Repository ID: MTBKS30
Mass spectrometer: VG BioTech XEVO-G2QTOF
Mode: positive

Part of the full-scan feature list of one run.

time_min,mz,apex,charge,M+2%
5.25,147.930,1.7e2,-,-
5.25,526.183,1.5e2,-,-
5.25,199.989,1.4e2,-,-
5.25,554.220,1.3e2,-,-
5.26,201.164,2.0e2,-,-
5.28,579.186,1.9e2,-,-
5.28,495.201,1.6e2,-,-
5.28,267.196,1.6e2,-,-
5.28,675.371,1.5e2,-,-
5.30,1119.339,3.5e2,1,-
5.30,632.194,2.0e2,-,-
5.30,181.124,1.5e2,-,-
5.30,169.124,1.4e2,-,-
5.34,594.164,4.1e2,-,-
5.34,576.297,2.7e2,-,-
5.34,529.202,2.7e2,-,-
5.34,745.138,2.4e2,-,-
5.34,1119.370,2.2e2,-,-
5.34,475.172,2.0e2,-,-
5.34,612.252,1.9e2,-,-
5.36,155.107,2.8e2,-,-
5.36,621.184,2.4e2,-,-
5.36,650.169,2.0e2,-,-
5.38,655.183,2.9e2,-,-
5.38,554.239,2.7e2,-,-
5.38,485.211,2.6e2,-,-
5.38,749.115,1.9e2,-,-
5.38,225.149,1.9e2,-,-
5.38,632.298,1.6e2,-,-
5.38,188.957,1.6e2,-,-
5.38,535.241,1.5e2,-,-
5.38,595.155,1.4e2,-,-
5.39,497.216,3.7e2,-,-
5.39,650.197,3.6e2,-,-
5.39,557.223,3.1e2,-,-
5.39,631.287,1.7e2,-,-
5.40,557.236,1.4e2,-,-
5.41,169.977,2.3e2,-,-
5.41,112.016,2.1e2,-,-
5.41,137.096,1.3e2,-,-
5.41,596.173,1.3e2,-,-
5.42,481.223,2.6e2,-,-
5.42,186.955,2.1e2,-,-
5.42,110.023,1.8e2,-,-
5.42,579.208,1.6e2,-,-
5.42,171.994,1.5e2,-,-
5.42,139.987,1.2e2,-,-
5.43,110.020,3.5e2,-,-
5.43,580.200,3.0e2,-,-
5.43,185.153,2.9e2,-,-
5.44,597.186,2.7e2,-,-
5.44,153.127,1.9e2,-,-
5.47,541.226,3.4e2,-,-
5.47,449.105,2.7e2,-,-
5.47,128.948,2.6e2,-,-
5.47,503.215,2.4e2,-,-
5.47,139.113,1.8e2,-,-
5.47,109.100,1.3e2,-,-
5.49,608.136,3.3e2,-,-
5.49,342.227,3.2e2,-,-
5.49,491.167,2.1e2,-,-
5.49,155.104,2.0e2,-,-
5.49,149.133,1.9e2,-,-
5.49,642.192,1.4e2,-,-
5.51,163.038,3.1e2,-,-
5.51,481.180,2.8e2,-,-
5.51,503.201,2.4e2,-,-
5.51,211.169,1.3e2,-,-
5.51,211.136,1.2e2,-,-
5.53,763.127,3.9e2,-,-
5.53,1290.317,3.5e2,-,-
5.53,628.164,3.2e2,-,-
5.53,1134.334,3.1e2,-,-
5.53,762.113,1.8e2,-,-
5.53,183.137,1.7e2,-,-
5.56,586.226,3.5e2,-,-
5.56,209.152,2.1e2,-,-
5.56,566.229,1.9e2,-,-
5.56,135.116,1.6e2,-,-
5.56,223.131,1.6e2,-,-
5.60,765.114,2.9e2,-,-
5.61,529.182,2.6e2,-,-
5.62,190.957,1.7e2,-,-
5.62,530.207,1.6e2,-,-
5.62,511.211,1.4e2,-,-
5.63,765.126,2.2e2,-,-
5.63,139.114,1.9e2,-,-
5.63,125.096,1.3e2,-,-
5.64,137.132,1.2e2,-,-
5.65,528.213,3.3e2,-,-
5.65,110.019,3.2e2,-,-
5.65,512.214,1.6e2,-,-
5.65,608.149,2.3e2,-,-
5.66,169.979,2.7e2,-,-
5.66,197.125,1.7e2,-,-
5.66,580.192,1.5e2,-,-
5.66,157.123,1.5e2,-,-
5.66,90.507,1.5e2,-,-
5.67,130.966,3.5e2,-,-
5.67,163.040,3.1e2,-,-
